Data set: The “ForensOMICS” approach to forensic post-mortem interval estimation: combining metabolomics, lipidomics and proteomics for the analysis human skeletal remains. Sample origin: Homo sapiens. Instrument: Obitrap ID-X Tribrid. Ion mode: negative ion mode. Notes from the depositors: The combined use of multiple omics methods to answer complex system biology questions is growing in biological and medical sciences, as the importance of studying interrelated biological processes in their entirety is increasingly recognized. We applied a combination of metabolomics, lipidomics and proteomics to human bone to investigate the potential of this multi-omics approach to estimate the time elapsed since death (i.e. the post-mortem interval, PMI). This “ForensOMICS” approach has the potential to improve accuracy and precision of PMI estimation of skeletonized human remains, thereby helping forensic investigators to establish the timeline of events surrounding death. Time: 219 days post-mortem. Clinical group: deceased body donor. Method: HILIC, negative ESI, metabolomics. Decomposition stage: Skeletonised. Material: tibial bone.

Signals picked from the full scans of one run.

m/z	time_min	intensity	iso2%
1011.588	3.21	1.5e5	50
413.325	3.21	1.3e5	-
961.575	3.21	9.3e4	25
601.481	3.21	2.9e4	-
739.518	3.22	9.0e4	-
490.315	3.22	7.0e4	-
1021.617	3.22	6.8e4	-
1075.569	3.22	6.5e4	23
1121.560	3.22	6.1e4	41
439.340	3.22	5.7e4	-
611.323	3.22	5.3e4	-
853.495	3.22	5.0e4	-
423.307	3.22	4.9e4	-
687.593	3.22	4.8e4	-
1135.595	3.22	4.1e4	43
574.481	3.22	3.2e4	-
731.489	3.22	2.9e4	-
654.456	3.22	2.9e4	-
638.461	3.22	2.7e4	-
559.344	3.23	8.9e4	-
1127.638	3.23	5.7e4	42
517.297	3.23	4.2e4	-
573.201	3.23	3.2e4	-
1050.602	3.24	5.0e4	-
1018.818	3.24	2.8e4	-
775.481	3.25	1.5e5	11
729.490	3.25	5.1e4	-
735.447	3.25	4.2e4	-
609.481	3.25	3.9e4	-
1022.622	3.25	3.6e4	-
819.476	3.25	3.0e4	-
614.443	3.25	2.9e4	-
571.204	3.25	2.9e4	-
1155.624	3.26	1.0e5	40
746.504	3.26	7.5e4	-
684.449	3.26	2.9e4	-
643.451	3.26	2.7e4	-
559.398	3.27	1.0e5	-
639.354	3.27	2.9e4	-
700.466	3.28	7.8e4	-
1024.068	3.28	6.1e4	-
438.271	3.28	6.0e4	-
855.484	3.28	5.3e4	-
661.487	3.28	4.2e4	-
533.422	3.28	3.6e4	-
457.351	3.28	3.2e4	-
576.428	3.29	1.5e5	-
396.289	3.29	3.5e4	-
751.518	3.29	3.2e4	-
507.349	3.29	2.9e4	-
1005.815	3.30	5.9e4	-
1031.830	3.30	3.2e4	-
656.415	3.31	8.0e4	-
807.476	3.31	6.6e4	-
740.523	3.31	5.6e4	-
973.597	3.31	5.3e4	-
724.403	3.31	5.1e4	-
1060.593	3.31	4.0e4	-
943.669	3.31	3.6e4	-
861.559	3.31	3.0e4	-
635.414	3.31	2.8e4	-
528.164	3.31	2.7e4	-
795.418	3.31	3.3e4	-
656.822	3.31	3.0e4	-
1059.589	3.33	7.9e4	-
1069.618	3.33	6.8e4	-
526.865	3.33	6.4e4	-
1072.595	3.33	4.1e4	-
1162.614	3.33	3.7e4	-
765.535	3.33	3.3e4	-
657.419	3.33	3.1e4	-
1061.590	3.33	3.1e4	-
769.504	3.33	3.0e4	-
649.487	3.34	1.3e5	-
933.758	3.35	1.2e5	-
641.374	3.35	8.3e4	-
491.313	3.35	6.2e4	-
373.043	3.35	3.1e4	-
634.342	3.35	2.9e4	-
409.367	3.36	1.5e5	-
511.174	3.36	7.3e4	-
525.377	3.36	6.9e4	-
683.420	3.36	5.3e4	-
733.509	3.36	5.3e4	-
529.472	3.36	5.1e4	-
1071.589	3.36	5.0e4	-
1040.607	3.36	4.9e4	-
833.491	3.36	4.7e4	-
601.374	3.36	4.4e4	-
452.860	3.36	4.4e4	-
1065.626	3.36	4.1e4	-
1081.619	3.36	4.0e4	-
887.575	3.36	3.2e4	-
638.545	3.36	3.0e4	-
987.605	3.36	2.9e4	-
753.535	3.37	1.4e5	-
1047.633	3.37	1.2e5	-
624.529	3.37	5.6e4	-
743.506	3.37	4.8e4	-
685.169	3.37	3.8e4	-
533.455	3.37	3.7e4	-
396.257	3.37	3.6e4	-
541.472	3.37	3.6e4	-
455.351	3.37	3.0e4	-
761.523	3.38	9.2e4	-
571.393	3.38	7.7e4	-
458.877	3.38	7.5e4	-
594.852	3.38	5.7e4	-
447.346	3.38	5.6e4	-
438.286	3.38	4.7e4	-
583.212	3.38	4.7e4	-
961.574	3.38	4.0e4	-
757.595	3.38	3.7e4	-
1075.570	3.38	3.6e4	-
1098.613	3.38	3.5e4	-
396.846	3.38	3.4e4	-
586.324	3.38	3.1e4	-
501.145	3.38	3.0e4	-
707.368	3.38	2.9e4	-
599.327	3.38	2.8e4	-
358.149	3.38	2.7e4	-
542.367	3.39	1.1e5	-
1011.587	3.39	9.4e4	-
1141.654	3.39	9.4e4	-
400.349	3.39	6.3e4	-
439.352	3.39	5.5e4	-
544.420	3.39	5.1e4	-
639.381	3.39	4.9e4	-
370.242	3.39	3.5e4	-
592.295	3.39	3.5e4	-
641.519	3.39	3.1e4	-
997.553	3.40	1.4e5	44
627.404	3.40	1.3e5	-
730.436	3.40	1.1e5	37
515.349	3.40	1.0e5	36
675.387	3.40	9.2e4	-
615.536	3.40	8.9e4	-
993.656	3.40	8.5e4	-
1022.608	3.40	6.7e4	-
753.461	3.40	6.1e4	-
384.872	3.40	5.4e4	-
381.193	3.40	5.0e4	-
639.354	3.40	4.9e4	-
983.627	3.40	4.8e4	-
815.518	3.40	4.4e4	-
1157.934	3.40	4.3e4	-
556.337	3.40	3.9e4	-
787.486	3.40	3.8e4	-
987.618	3.40	3.8e4	-
641.104	3.40	3.2e4	-
644.381	3.40	3.0e4	-
368.887	3.40	2.9e4	-
559.305	3.40	2.8e4	-
509.366	3.40	2.7e4	-
602.443	3.41	9.2e4	-
567.533	3.41	6.3e4	-
483.326	3.41	5.8e4	-
536.197	3.41	5.3e4	-
1064.623	3.41	5.0e4	-
573.498	3.41	4.6e4	-
415.232	3.41	4.0e4	-
431.191	3.41	3.9e4	-
544.338	3.41	3.8e4	-
625.259	3.41	3.6e4	-
825.556	3.41	3.6e4	-
684.423	3.41	3.2e4	-
1010.647	3.41	3.1e4	-
468.313	3.41	3.1e4	-
962.577	3.41	2.9e4	-
430.294	3.41	2.8e4	-
753.155	3.41	2.8e4	-
572.397	3.41	2.7e4	-
452.310	3.41	2.7e4	-
702.481	3.42	1.2e5	-
947.774	3.42	9.5e4	-
1095.632	3.42	3.9e4	-
574.388	3.42	3.5e4	-
689.391	3.42	2.9e4	-
409.203	3.42	2.8e4	-
760.520	3.43	1.5e5	-
521.455	3.43	1.5e5	-
508.363	3.43	1.0e5	-
555.333	3.43	8.3e4	-
509.383	3.43	5.6e4	-
772.483	3.43	5.2e4	-
1194.903	3.43	5.0e4	-
1111.893	3.43	3.8e4	-
686.430	3.43	3.1e4	-
834.493	3.43	2.9e4	-
434.362	3.43	2.9e4	-
623.358	3.43	2.8e4	-
663.502	3.44	1.2e5	-
645.399	3.44	6.0e4	-
628.407	3.44	4.5e4	-
1027.592	3.44	4.2e4	-
1181.897	3.44	4.1e4	-
603.447	3.44	3.7e4	-
532.471	3.44	3.6e4	-
1023.576	3.44	3.5e4	-
816.522	3.44	2.7e4	-
